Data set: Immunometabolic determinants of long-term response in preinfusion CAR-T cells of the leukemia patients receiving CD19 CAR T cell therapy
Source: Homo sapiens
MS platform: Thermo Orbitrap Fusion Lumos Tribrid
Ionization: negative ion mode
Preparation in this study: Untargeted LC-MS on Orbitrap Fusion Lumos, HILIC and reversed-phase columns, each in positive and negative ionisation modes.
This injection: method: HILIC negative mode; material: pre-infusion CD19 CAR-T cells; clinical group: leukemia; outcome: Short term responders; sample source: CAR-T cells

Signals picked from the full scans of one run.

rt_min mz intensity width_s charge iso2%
5.83 71.0138 4.5e4 34 - -
5.83 357.0618 3.5e4 3 - -
5.84 195.8112 2.8e5 6 - -
5.84 199.8054 1.8e5 6 - -
5.84 221.8423 9.9e4 5 - -
5.84 201.0773 5.4e4 11 - -
5.84 201.8027 4.4e4 5 - -
5.84 263.8893 9.4e4 6 - -
5.84 258.8190 7.7e4 6 - -
5.84 253.8268 6.8e4 5 - -
5.84 239.9055 5.7e4 8 - -
5.84 143.0462 4.0e4 11 - -
5.84 174.9643 3.1e4 5 - -
5.85 116.0100 1.8e5 6 - -
5.85 219.8454 1.7e5 5 - -
5.85 156.9909 6.1e4 17 - -
5.85 297.8691 5.3e4 7 - -
5.85 261.8132 5.0e4 5 - -
5.85 225.0106 3.8e4 6 - -
5.85 133.0521 3.5e4 45 - -
5.85 135.9025 3.2e4 9 - -
5.86 256.8219 8.4e4 5 - -
5.86 215.8767 7.5e4 10 - -
5.86 160.9356 6.4e4 8 - -
5.86 317.8304 5.7e4 7 - -
5.86 132.9544 4.8e4 48 - -
5.86 236.1054 4.6e4 30 - -
5.86 241.9024 4.3e4 7 - -
5.86 232.8536 4.1e4 6 - -
5.86 214.8795 3.8e4 12 - -
5.86 228.1603 3.1e4 32 - -
5.86 118.9269 2.9e4 20 - -
5.87 213.8796 2.3e5 9 - -
5.87 265.9468 1.9e5 16 - -
5.87 261.8923 1.5e5 7 - -
5.87 175.0013 8.3e4 27 - -
5.87 315.8336 8.0e4 7 - -
5.87 299.8660 4.6e4 7 - -
5.87 293.0028 3.6e4 27 - -
5.87 321.9037 2.9e4 7 - -
5.88 186.0772 1.3e5 5 - -
5.88 152.8837 9.4e4 12 - -
5.88 370.8688 8.9e4 4 - -
5.88 182.9886 6.8e4 76 - -
5.88 184.9381 5.9e4 22 - -
5.88 264.9505 5.7e4 16 - -
5.88 293.8910 3.4e4 8 - -
5.89 173.0042 2.0e5 30 - -
5.89 99.9258 7.7e4 28 - -
5.89 112.9896 2.8e4 12 - -
5.90 116.0254 2.1e5 189 - -
5.90 114.0197 1.4e5 159 1 -
5.90 219.9498 2.8e4 14 - -
5.91 202.0372 4.0e4 9 - -
5.91 154.8808 3.1e4 10 - -
5.91 162.8424 2.9e4 8 - -
5.92 177.9032 8.9e4 9 - -
5.92 255.9266 4.2e4 15 - -
5.92 202.1055 3.4e4 14 - -
5.93 119.9470 2.5e5 27 - -
5.93 150.8867 7.6e4 13 - -
5.93 299.8198 6.8e4 8 - -
5.93 317.0644 5.5e4 14 - -
5.93 208.8448 5.3e4 13 - -
5.93 189.8580 4.5e4 10 - -
5.94 242.8965 4.9e4 14 - -
5.94 333.7997 3.4e4 8 - -
5.94 268.8009 1.5e5 10 - -
5.94 121.9441 9.1e4 26 - -
5.94 187.8612 6.1e4 13 - -
5.94 256.0592 5.2e4 13 - -
5.94 293.8230 3.7e4 8 - -
5.95 218.1032 2.7e5 10 - -
5.95 171.9469 1.1e5 14 - -
5.95 270.7979 1.1e5 10 - -
5.95 297.8227 1.0e5 7 - -
5.95 266.8037 9.7e4 10 - -
5.95 210.8420 7.9e4 13 - -
5.95 146.9831 5.6e4 12 - -
5.95 114.9341 4.7e4 36 - -
5.95 212.8392 3.7e4 12 - -
5.95 133.0143 3.4e4 22 - -
5.96 170.8332 1.5e5 15 - -
5.96 202.1122 3.5e4 7 - -
5.96 220.9710 3.0e4 19 - -
5.97 272.7951 3.9e4 10 - -
5.97 312.9085 3.2e4 15 - -
5.98 174.8285 3.9e4 10 - -
5.98 295.8197 3.7e4 11 - -
5.98 326.7595 3.2e4 8 - -
5.99 168.8362 9.3e4 15 - -
5.99 156.0014 3.8e4 30 - -
5.99 320.0189 3.6e4 7 - -
6.00 171.0274 7.9e4 10 - -
6.01 166.0720 1.1e5 7 - -
6.01 257.9835 9.3e4 9 - -
6.01 277.0886 9.3e4 8 - -
6.02 115.0401 2.7e5 55 - -
6.02 165.0669 1.8e5 9 - -
6.02 290.9687 1.6e5 10 - -
6.02 209.9339 1.3e5 22 - -
6.02 167.0820 5.7e4 7 - -
6.02 165.0630 4.7e4 5 - -
6.02 290.9478 4.3e4 10 - -
6.02 309.1010 3.8e4 8 - -
6.02 86.0247 2.8e4 239 - -
6.03 117.9287 1.1e5 36 - -
6.03 202.0581 9.9e4 7 - -
6.03 267.0654 4.2e4 9 - -
6.03 303.1096 4.2e4 9 - -
6.03 219.1067 3.1e4 10 - -
6.03 287.9757 2.8e4 11 - -
6.04 72.0090 8.3e4 10 - -
6.04 172.8304 7.9e4 11 - -
6.04 202.4743 7.4e4 21 - -
6.04 432.9538 5.5e4 8 - -
6.04 398.1235 5.0e4 12 - -
6.04 123.9021 4.4e4 21 - -
6.04 425.1238 4.0e4 9 - -
6.04 247.9973 4.0e4 7 - -
6.04 88.0404 3.3e4 16 - -
6.05 202.0931 2.2e5 21 - -
6.05 89.0270 9.4e4 9 - -
6.05 334.0343 6.8e4 7 - -
6.05 89.0276 4.8e4 6 - -
6.05 202.1141 4.4e4 5 - -
6.05 300.9388 4.0e4 6 - -
6.05 201.9585 3.6e4 35 - -
6.05 100.9337 3.5e4 9 - -
6.05 285.0989 3.4e4 9 - -
6.05 394.0553 1.7e5 7 1 -
6.05 285.9997 1.4e5 13 - -
6.05 261.0627 1.0e5 9 - -
6.05 323.0642 6.6e4 9 - -
6.05 202.0465 6.5e4 6 - -
6.05 302.0548 4.3e4 14 - -
6.05 202.0265 4.3e4 11 - -
6.05 298.9420 3.2e4 9 - -
6.05 208.9838 3.1e4 31 - -
6.05 493.1015 3.1e4 5 - -
6.05 89.8136 3.0e4 19 - -
6.06 116.0254 2.2e5 3 - -
6.06 116.9725 1.8e5 13 - -
6.06 91.0302 1.3e5 36 - -
6.06 339.0395 1.3e5 7 1 -
6.06 435.1423 9.7e4 6 1 -
6.06 201.6824 8.9e4 10 - -
6.06 268.9632 4.0e4 12 - -
6.06 517.1454 3.8e4 6 - -
6.06 307.0336 2.9e4 6 - -
6.06 164.7835 2.8e4 5 - -
6.07 329.0811 1.7e5 7 1 -
6.07 250.0524 1.0e5 10 - -
6.07 305.0367 7.9e4 7 - -
6.07 289.9923 6.6e4 12 - -
6.07 341.9659 5.4e4 13 - -
6.07 202.1057 5.3e4 9 - -
6.07 411.0844 4.4e4 9 - -
6.07 362.9954 3.0e4 8 - -
6.07 246.0746 2.9e4 8 - -
6.08 202.0612 2.3e5 10 - -
6.08 116.0099 1.2e5 2 - -
6.08 282.0843 7.8e4 13 - -
6.08 387.0401 4.9e4 7 - -
6.08 245.9836 3.1e4 20 - -
6.08 123.0219 2.9e4 26 - -
6.09 215.0325 1.0e5 14 - -
6.09 165.0194 8.4e4 16 - -
6.09 217.0294 3.6e4 14 - -
6.10 94.0298 5.7e4 151 - -
6.10 114.9363 5.0e4 21 - -
6.11 75.0100 3.8e4 13 - -
6.11 75.0106 3.7e4 13 - -
6.11 112.9892 3.1e4 10 - -
6.12 217.0028 2.0e5 19 1 -
6.13 234.9758 7.6e4 21 - -
6.13 156.9978 5.5e4 22 - -
6.13 230.9163 3.7e4 13 - -
6.13 201.0259 3.4e4 23 - -
6.13 236.9711 2.8e4 20 - -
6.13 194.9061 1.6e5 30 - -
6.13 130.0510 7.4e4 37 - -
6.13 366.8863 3.1e4 30 - -
6.14 235.9535 2.1e5 16 - -
6.14 232.9753 1.5e5 19 - -
6.14 104.0099 5.0e4 10 - -
6.14 222.9923 3.8e4 5 - -
6.15 103.0037 1.8e5 12 - -
6.15 313.9310 1.3e5 12 - -
6.15 346.8786 3.8e4 14 - -
6.15 250.0115 2.9e4 5 - -
6.16 364.8891 6.9e4 16 - -
6.17 115.0400 2.7e5 12 - -
6.17 165.1483 1.8e5 12 1 -
6.17 247.1515 5.1e4 7 - -
6.17 315.9277 3.5e4 9 - -
6.17 289.9083 3.1e4 22 - -
6.17 312.9197 2.9e4 9 - -
6.18 116.0255 2.1e5 18 - -
6.18 254.9065 4.1e4 9 - -
6.19 292.9458 8.4e4 21 - -
6.19 234.9215 8.0e4 14 - -
6.20 154.9474 2.2e5 15 - -
6.20 96.9762 7.6e4 21 - -
6.20 174.9546 6.5e4 15 - -
6.20 272.8831 4.1e4 19 - -
6.20 338.9640 4.0e4 10 - -
6.21 268.9012 5.6e4 16 - -
6.21 336.9642 5.6e4 9 - -
6.21 132.0125 3.7e4 13 - -
6.21 334.9018 3.1e4 8 - -
6.21 286.9507 3.1e4 10 - -
6.22 118.9695 8.1e4 15 - -
6.22 173.9575 7.8e4 14 - -
6.22 336.9099 6.4e4 8 - -
6.22 290.8833 4.0e4 10 - -
6.22 358.8918 3.4e4 6 - -
6.22 141.0104 3.4e4 3 - -
6.22 116.9725 2.6e5 10 - -
6.22 314.9281 1.8e5 9 - -
6.22 334.9384 6.2e4 8 - -
6.22 294.8883 2.8e4 13 - -
6.23 254.9610 2.0e5 9 - -
6.23 292.8914 1.9e5 12 - -
6.23 233.9242 1.1e5 14 - -
6.23 276.9428 9.1e4 8 - -
6.23 141.0220 8.5e4 10 - -
6.23 236.9529 7.4e4 11 - -
6.23 328.9589 6.1e4 8 - -
6.23 374.8946 5.6e4 9 - -
6.23 197.9636 3.2e4 6 - -
6.23 194.9399 2.8e4 10 - -
6.24 196.9946 2.6e5 12 - -
6.24 256.9610 2.0e5 9 - -
6.24 305.0232 1.6e5 6 - -
6.24 310.9021 1.1e5 10 - -
6.24 143.9914 8.6e4 10 - -
6.24 370.8687 7.3e4 9 1 -
6.24 358.9462 7.0e4 7 - -
6.24 387.0262 6.6e4 5 - -
6.24 141.0233 5.9e4 10 - -
6.24 278.0004 5.8e4 12 - -
6.24 278.9976 4.6e4 9 - -
6.24 418.9130 4.2e4 6 - -
6.24 293.8909 3.7e4 12 - -
6.24 257.9605 3.3e4 9 - -
6.24 178.9838 3.1e4 12 - -
6.24 330.9560 3.0e4 8 - -
6.24 362.9818 2.8e4 6 - -
6.24 414.8873 2.8e4 8 - -
6.25 115.0402 2.6e5 6 - -
6.25 223.0199 2.3e5 7 - -
6.25 141.0199 6.3e4 9 - -
6.25 396.9309 5.4e4 9 - -
6.25 157.0118 4.8e4 5 - -
6.25 170.0071 4.3e4 4 - -
6.26 142.0203 2.8e5 14 - -
6.27 200.9854 2.3e5 4 - -
6.27 307.0325 1.8e5 2 - -
6.27 391.0452 1.1e5 2 - -
6.27 99.0088 1.1e5 7 - -
6.27 241.0033 5.1e4 6 - -
6.27 295.0098 4.8e4 3 - -
6.27 389.0356 4.6e4 2 - -
6.27 199.0230 3.2e4 20 - -
6.28 202.9819 7.5e4 4 - -
6.28 258.9437 5.0e4 3 - -
6.28 260.9406 3.0e4 3 - -
6.28 254.0197 2.8e4 3 - -
6.29 475.0578 1.9e5 4 1 -
6.29 143.0264 1.8e5 5 - -
6.29 367.0006 1.7e5 3 - -
6.29 394.0195 1.2e5 3 - -
6.29 325.0160 1.2e5 3 - -
6.29 323.0369 1.1e5 3 - -
6.29 511.0346 8.6e4 3 - -
6.29 308.0358 8.1e4 3 - -
6.29 431.0937 8.0e4 2 - -
6.29 533.0165 7.9e4 4 - -
6.29 121.0316 7.4e4 3 - -
6.29 372.0377 6.9e4 3 - -
6.29 286.0540 6.9e4 3 - -
6.29 228.0042 6.5e4 5 - -
6.29 368.9978 6.1e4 3 - -
6.29 303.0343 5.3e4 3 - -
6.29 134.8948 4.2e4 6 - -
6.29 641.0736 4.2e4 2 - -
6.29 178.2913 3.9e4 11 - -
6.29 285.9625 3.7e4 3 - -
6.29 535.0143 3.5e4 2 - -
6.29 513.0322 3.3e4 2 - -
6.29 345.0189 3.3e4 2 - -
6.29 560.0356 3.3e4 2 - -
6.29 202.1164 2.9e4 6 - -
6.30 409.1121 2.8e5 3 1 -
6.30 264.0718 2.1e5 4 - -
6.30 261.0529 1.2e5 4 - -
6.30 118.0257 1.1e5 3 - -
6.30 181.0003 9.4e4 6 - -
6.30 597.1099 8.0e4 3 - -
6.30 619.0914 7.3e4 3 - -
6.30 281.0520 6.1e4 3 - -
6.30 350.0557 4.0e4 3 - -
6.30 232.0379 3.9e4 5 - -
6.30 283.0351 3.8e4 3 - -
6.30 325.0340 3.5e4 4 - -
6.30 426.9566 3.0e4 3 - -
6.30 538.0536 2.8e4 3 - -
6.31 179.0032 3.1e5 5 - -
6.31 220.9698 9.6e4 5 - -
6.31 649.1182 5.2e4 4 - -
6.31 627.1366 4.0e4 4 - -
6.31 263.0656 3.5e4 4 - -
6.31 439.1385 3.2e4 2 - -
6.32 483.1022 2.9e5 4 - -
6.32 202.0613 2.4e5 4 - -
6.32 505.0843 2.1e5 4 - -
6.32 76.0484 2.1e5 5 - -
6.32 201.6828 1.1e5 5 - -
6.32 202.1027 1.1e5 5 - -
6.32 316.0822 9.0e4 5 - -
6.32 202.0518 8.2e4 2 - -
6.32 424.0465 6.3e4 4 - -
6.32 355.0424 5.5e4 5 - -
6.32 101.0214 5.4e4 5 - -
6.32 333.0609 4.9e4 4 - -
6.32 461.1206 4.3e4 3 - -
6.32 541.0611 3.9e4 4 - -
6.32 399.0245 3.7e4 4 - -
6.32 260.9967 3.7e4 42 - -
6.32 671.1001 3.5e4 4 - -
6.32 402.0637 3.1e4 2 - -
6.33 397.0270 1.1e5 5 - -
6.33 294.1004 8.7e4 4 - -
6.33 229.0479 8.1e4 5 - -
6.33 338.0642 6.2e4 6 - -
6.33 201.3526 6.0e4 3 - -
6.33 120.7075 5.6e4 3 - -
6.33 121.3827 5.4e4 3 - -
6.33 149.0642 5.2e4 5 - -
6.33 563.0427 4.8e4 5 - -
6.33 75.0421 4.0e4 5 - -
6.33 189.0264 3.6e4 5 - -
6.34 130.0874 2.1e5 21 - -
6.34 105.0743 1.4e5 4 - -
6.34 178.2934 8.4e4 4 - -
6.34 133.0603 7.8e4 4 - -
6.34 679.1451 5.0e4 4 - -
6.34 150.8173 4.9e4 4 - -
6.34 250.9960 4.3e4 4 - -
6.34 512.1245 4.2e4 3 - -
6.34 701.1283 3.6e4 3 - -
6.34 133.0020 3.4e4 7 - -
6.35 303.1236 2.8e5 5 1 -
6.35 202.0963 1.9e5 3 - -
6.35 330.1110 1.3e5 5 - -
6.35 202.4737 1.1e5 7 3 -
6.35 201.6862 8.4e4 10 - -
6.35 87.0637 8.3e4 5 - -
6.35 151.3267 6.8e4 3 - -
6.35 233.0085 6.8e4 7 - -
6.35 324.1276 6.0e4 4 - -
6.35 257.0194 4.8e4 6 - -
6.35 371.1367 2.8e4 3 - -
6.36 513.1287 2.7e5 4 - -
6.36 231.0113 2.5e5 6 - -
6.36 543.1554 2.5e5 3 - -
6.36 535.1107 2.1e5 5 - -
6.36 233.0738 1.8e5 5 - -
6.36 172.0494 1.7e5 5 - -
6.36 209.0291 1.6e5 5 - -
6.36 368.0914 1.5e5 5 - -
6.36 346.1096 1.5e5 4 - -
6.36 202.0994 1.5e5 8 - -
6.36 141.0209 1.4e5 9 - -
6.36 333.1500 1.2e5 4 - -
6.36 202.0550 1.1e5 6 - -
6.36 320.0301 1.1e5 4 - -
6.36 355.1320 1.0e5 3 - -
6.36 202.1055 9.9e4 4 - -
6.36 258.0303 9.9e4 5 - -
6.36 427.0536 9.4e4 5 - -
6.36 201.0710 6.6e4 12 - -
6.36 385.0690 5.8e4 5 - -
6.36 211.0261 5.3e4 5 - -
6.36 709.1709 5.0e4 2 - -
6.36 262.0644 3.7e4 4 - -
6.36 593.0692 3.6e4 4 - -
6.36 152.1169 3.4e4 35 - -
6.36 271.0296 3.3e4 3 - -
6.36 454.0725 3.0e4 5 - -
6.36 548.1356 3.0e4 6 - -
6.36 623.0953 2.9e4 3 - -
6.36 124.0039 2.9e4 2 - -
6.36 293.0115 2.9e4 2 - -
6.37 115.0401 2.5e5 7 - -
6.37 565.1370 1.8e5 4 - -
6.37 382.1192 1.5e5 5 - -
6.37 91.0302 1.4e5 7 - -
6.37 360.1375 1.1e5 5 - -
